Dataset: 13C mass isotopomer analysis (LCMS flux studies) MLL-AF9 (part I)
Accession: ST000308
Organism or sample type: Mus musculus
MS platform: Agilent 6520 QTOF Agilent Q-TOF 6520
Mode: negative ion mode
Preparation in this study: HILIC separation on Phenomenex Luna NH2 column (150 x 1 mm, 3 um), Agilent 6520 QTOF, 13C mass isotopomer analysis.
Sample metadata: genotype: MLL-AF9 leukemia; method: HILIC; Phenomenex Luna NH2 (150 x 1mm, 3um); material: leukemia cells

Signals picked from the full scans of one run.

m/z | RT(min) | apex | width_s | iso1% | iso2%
326.035 | 9.77 | 2.5e3 | 195 | - | -
316.065 | 9.77 | 1.4e3 | 18 | - | -
678.469 | 9.79 | 1.8e3 | 10 | - | -
599.229 | 9.79 | 1.4e3 | 21 | - | -
715.511 | 9.81 | 5.1e3 | 118 | 35 | -
344.145 | 9.81 | 2.7e3 | 37 | - | -
763.565 | 9.81 | 1.6e3 | 96 | - | -
129.089 | 9.81 | 1.2e3 | 8 | - | -
368.245 | 9.84 | 2.1e3 | 70 | - | -
503.096 | 9.86 | 2.5e3 | 78 | - | -
646.453 | 9.86 | 2.1e3 | 97 | - | -
818.582 | 9.86 | 1.9e3 | 4 | - | -
391.287 | 9.86 | 1.8e3 | 84 | - | -
401.043 | 9.86 | 1.5e3 | 40 | - | -
767.551 | 9.86 | 1.3e3 | 30 | - | -
821.557 | 9.87 | 2.9e3 | 30 | - | -
185.056 | 9.87 | 2.5e3 | 34 | - | -
678.477 | 9.87 | 1.5e3 | 13 | - | -
649.470 | 9.89 | 1.7e3 | 58 | - | -
425.092 | 9.89 | 1.3e3 | 52 | - | -
155.063 | 9.91 | 2.7e3 | 40 | - | -
347.089 | 9.91 | 2.3e3 | 102 | - | -
189.085 | 9.91 | 2.2e3 | 38 | - | -
288.908 | 9.91 | 1.4e3 | 11 | - | -
257.926 | 9.92 | 3.0e3 | 9 | - | -
699.495 | 9.92 | 1.6e3 | 76 | - | -
281.113 | 9.92 | 1.5e3 | 17 | - | -
619.433 | 9.94 | 5.0e3 | 99 | 44 | 22
276.049 | 9.94 | 1.6e3 | 32 | - | -
260.916 | 9.94 | 1.3e3 | 6 | - | -
626.251 | 9.96 | 2.0e3 | 18 | 60 | -
423.092 | 9.96 | 1.8e3 | 138 | - | -
671.464 | 9.96 | 1.7e3 | 24 | - | -
271.154 | 9.96 | 1.3e3 | 98 | - | -
171.076 | 9.96 | 1.3e3 | 21 | - | -
584.525 | 9.97 | 3.8e3 | 109 | - | -
762.561 | 9.97 | 3.0e3 | 121 | - | -
171.137 | 9.97 | 1.5e3 | 151 | - | -
850.640 | 9.97 | 1.5e3 | 47 | - | -
205.074 | 9.97 | 1.5e3 | 10 | - | -
390.129 | 9.99 | 1.6e3 | 51 | - | -
588.538 | 9.99 | 1.4e3 | 78 | - | -
256.063 | 10.01 | 3.1e3 | 4 | - | -
188.076 | 10.01 | 1.8e3 | 37 | - | -
296.007 | 10.01 | 1.7e3 | 24 | - | -
389.119 | 10.01 | 1.5e3 | 21 | - | -
171.080 | 10.01 | 1.4e3 | 29 | - | -
261.056 | 10.02 | 2.4e3 | 105 | - | -
586.531 | 10.02 | 2.4e3 | 137 | - | -
585.529 | 10.02 | 2.0e3 | 93 | - | -
193.039 | 10.06 | 2.8e3 | 39 | - | -
822.586 | 10.06 | 2.1e3 | 17 | - | -
195.036 | 10.06 | 1.9e3 | 60 | - | -
274.051 | 10.07 | 3.6e3 | 135 | - | -
281.113 | 10.07 | 1.6e3 | 17 | - | -
463.204 | 10.07 | 1.3e3 | 11 | - | -
111.017 | 10.09 | 3.7e3 | 22 | - | -
583.522 | 10.09 | 3.1e3 | 107 | - | -
821.630 | 10.09 | 2.2e3 | 18 | - | -
463.199 | 10.09 | 1.4e3 | 49 | - | -
306.073 | 10.09 | 1.3e3 | 37 | - | -
660.546 | 10.09 | 1.2e3 | 13 | - | -
748.521 | 10.11 | 2.9e3 | 139 | - | -
162.838 | 10.11 | 1.4e3 | 92 | - | -
274.003 | 10.12 | 1.5e3 | 14 | - | -
582.518 | 10.14 | 5.5e3 | 135 | - | -
445.132 | 10.14 | 2.1e3 | 77 | - | -
316.061 | 10.14 | 1.7e3 | 36 | - | -
745.552 | 10.14 | 1.6e3 | 123 | - | -
502.099 | 10.14 | 1.5e3 | 46 | - | -
237.084 | 10.14 | 1.5e3 | 15 | - | -
345.089 | 10.16 | 4.9e3 | 122 | - | -
317.091 | 10.16 | 1.7e3 | 9 | - | -
391.286 | 10.16 | 1.6e3 | 40 | - | -
587.534 | 10.16 | 1.4e3 | 75 | - | -
140.011 | 10.17 | 4.3e3 | 17 | - | -
272.006 | 10.17 | 4.1e3 | 20 | - | -
334.059 | 10.17 | 2.0e3 | 20 | - | -
466.143 | 10.17 | 1.4e3 | 18 | - | -
210.999 | 10.19 | 4.1e3 | 34 | - | -
248.044 | 10.21 | 1.9e3 | 24 | - | -
205.073 | 10.21 | 1.6e3 | 42 | - | -
517.148 | 10.21 | 1.2e3 | 47 | - | -
256.090 | 10.22 | 5.4e3 | 32 | 16 | -
758.430 | 10.22 | 1.8e3 | 32 | - | -
580.080 | 10.22 | 1.6e3 | 191 | - | -
389.126 | 10.22 | 1.5e3 | 15 | - | -
671.463 | 10.22 | 1.4e3 | 35 | - | -
333.094 | 10.22 | 1.2e3 | 13 | - | -
311.169 | 10.22 | 1.2e3 | 36 | - | -
332.064 | 10.24 | 4.2e3 | 34 | - | -
388.131 | 10.24 | 2.9e3 | 72 | - | -
754.554 | 10.24 | 1.3e3 | 19 | - | -
146.051 | 10.26 | 1.3e3 | 11 | - | -
415.176 | 10.26 | 1.2e3 | 36 | - | -
237.088 | 10.27 | 1.5e3 | 25 | - | -
175.052 | 10.29 | 4.6e3 | 10 | - | -
821.582 | 10.29 | 2.6e3 | 32 | - | -
151.058 | 10.29 | 1.4e3 | 17 | - | -
192.959 | 10.29 | 1.3e3 | 12 | - | -
660.538 | 10.29 | 1.3e3 | 25 | - | -
598.282 | 10.31 | 1.6e3 | 41 | - | -
286.913 | 10.32 | 3.3e3 | 10 | - | -
276.049 | 10.32 | 1.6e3 | 52 | - | -
678.473 | 10.32 | 1.6e3 | 53 | - | -
864.565 | 10.32 | 1.2e3 | 48 | - | -
383.113 | 10.34 | 3.5e3 | 25 | 34 | -
820.622 | 10.34 | 2.2e3 | 24 | - | -
776.559 | 10.36 | 1.8e3 | 19 | - | -
151.059 | 10.36 | 1.4e3 | 21 | - | -
329.093 | 10.37 | 2.8e3 | 64 | - | -
136.032 | 10.37 | 1.8e3 | 32 | - | -
289.070 | 10.37 | 1.2e3 | 7 | - | -
744.551 | 10.39 | 3.2e3 | 151 | - | -
445.223 | 10.39 | 1.5e3 | 35 | - | -
333.096 | 10.39 | 1.3e3 | 14 | - | -
515.272 | 10.39 | 1.2e3 | 25 | - | -
239.003 | 10.41 | 3.0e3 | 38 | - | -
137.035 | 10.41 | 2.1e3 | 42 | - | -
391.287 | 10.41 | 1.9e3 | 90 | - | -
244.094 | 10.41 | 1.2e3 | 31 | - | -
431.175 | 10.42 | 1.3e3 | 48 | - | -
263.074 | 10.44 | 3.5e3 | 47 | - | -
316.979 | 10.46 | 1.8e3 | 39 | - | -
724.512 | 10.46 | 1.4e3 | 100 | - | -
331.918 | 10.46 | 1.4e3 | 20 | - | -
306.075 | 10.47 | 1.5e3 | 16 | - | -
372.135 | 10.47 | 1.4e3 | 58 | - | -
234.921 | 10.49 | 1.7e3 | 41 | - | -
271.098 | 10.49 | 1.2e3 | 14 | - | -
267.097 | 10.51 | 2.1e3 | 19 | - | -
797.548 | 10.52 | 1.7e3 | 75 | - | -
316.063 | 10.54 | 1.5e3 | 31 | - | -
422.109 | 10.54 | 1.3e3 | 6 | - | -
177.031 | 10.54 | 1.2e3 | 33 | - | -
175.052 | 10.56 | 4.9e3 | 8 | - | -
768.533 | 10.56 | 3.8e3 | 115 | - | -
205.080 | 10.56 | 1.9e3 | 20 | - | -
306.071 | 10.56 | 1.5e3 | 14 | - | -
215.050 | 10.56 | 1.4e3 | 10 | - | -
466.140 | 10.56 | 1.3e3 | 15 | - | -
760.512 | 10.57 | 4.1e3 | 301 | 48 | -
723.513 | 10.57 | 3.9e3 | 216 | - | -
770.534 | 10.57 | 2.1e3 | 99 | - | -
317.095 | 10.57 | 2.1e3 | 64 | - | -
235.178 | 10.57 | 1.5e3 | 10 | - | -
396.139 | 10.59 | 4.6e3 | 27 | - | -
432.123 | 10.59 | 2.5e3 | 13 | - | -
242.079 | 10.59 | 2.3e3 | 17 | - | -
766.542 | 10.59 | 1.5e3 | 14 | - | -
580.076 | 10.59 | 1.3e3 | 13 | - | -
148.862 | 10.61 | 1.4e3 | 29 | - | -
230.078 | 10.61 | 1.3e3 | 12 | - | -
303.077 | 10.62 | 1.4e3 | 57 | - | -
889.573 | 10.62 | 1.2e3 | 19 | - | -
248.043 | 10.64 | 1.8e3 | 58 | - | -
769.537 | 10.64 | 1.7e3 | 105 | - | -
159.844 | 10.66 | 1.9e3 | 46 | - | -
313.907 | 10.66 | 1.6e3 | 64 | - | -
397.144 | 10.66 | 1.5e3 | 25 | - | -
207.068 | 10.67 | 2.1e3 | 101 | - | -
503.092 | 10.67 | 1.6e3 | 9 | - | -
196.902 | 10.67 | 1.3e3 | 33 | - | -
195.030 | 10.67 | 1.3e3 | 6 | - | -
426.162 | 10.67 | 1.2e3 | 9 | - | -
290.080 | 10.69 | 1.3e3 | 16 | - | -
196.903 | 10.74 | 1.4e3 | 20 | - | -
336.897 | 10.76 | 3.7e3 | 46 | 25 | 23
822.567 | 10.79 | 1.4e3 | 12 | - | -
307.113 | 10.81 | 2.0e3 | 28 | - | -
432.124 | 10.81 | 1.5e3 | 13 | - | -
619.430 | 10.81 | 1.3e3 | 9 | - | -
758.919 | 10.81 | 1.3e3 | 20 | - | -
287.908 | 10.81 | 1.3e3 | 12 | - | -
234.922 | 10.82 | 2.6e3 | 58 | - | -
638.210 | 10.82 | 1.2e3 | 23 | - | -
775.903 | 10.84 | 4.8e3 | 23 | 91 | -
364.889 | 10.84 | 1.4e3 | 20 | - | -
276.930 | 10.86 | 2.6e3 | 47 | - | -
777.406 | 10.86 | 2.6e3 | 31 | 52 | -
758.418 | 10.86 | 2.4e3 | 22 | - | -
877.945 | 10.86 | 2.3e3 | 48 | - | -
235.180 | 10.86 | 1.3e3 | 161 | - | -
465.144 | 10.87 | 2.1e3 | 10 | - | -
776.904 | 10.91 | 3.9e3 | 28 | - | -
757.914 | 10.92 | 3.0e3 | 19 | - | -
878.448 | 10.92 | 2.4e3 | 42 | 57 | -
364.887 | 10.94 | 1.4e3 | 23 | - | -
863.563 | 10.96 | 1.7e3 | 12 | - | -
877.443 | 10.97 | 2.9e3 | 23 | - | -
804.559 | 11.07 | 1.5e3 | 83 | - | -
802.594 | 11.12 | 1.4e3 | 8 | - | -
329.922 | 11.14 | 1.8e3 | 41 | - | -
465.157 | 11.17 | 2.1e3 | 11 | 41 | -
305.019 | 11.17 | 1.7e3 | 14 | - | -
152.882 | 11.19 | 4.1e3 | 50 | - | -
208.844 | 11.19 | 1.8e3 | 45 | - | -
324.761 | 11.19 | 1.6e3 | 36 | - | -
326.758 | 11.21 | 2.7e3 | 40 | - | -
154.880 | 11.21 | 1.6e3 | 32 | - | -
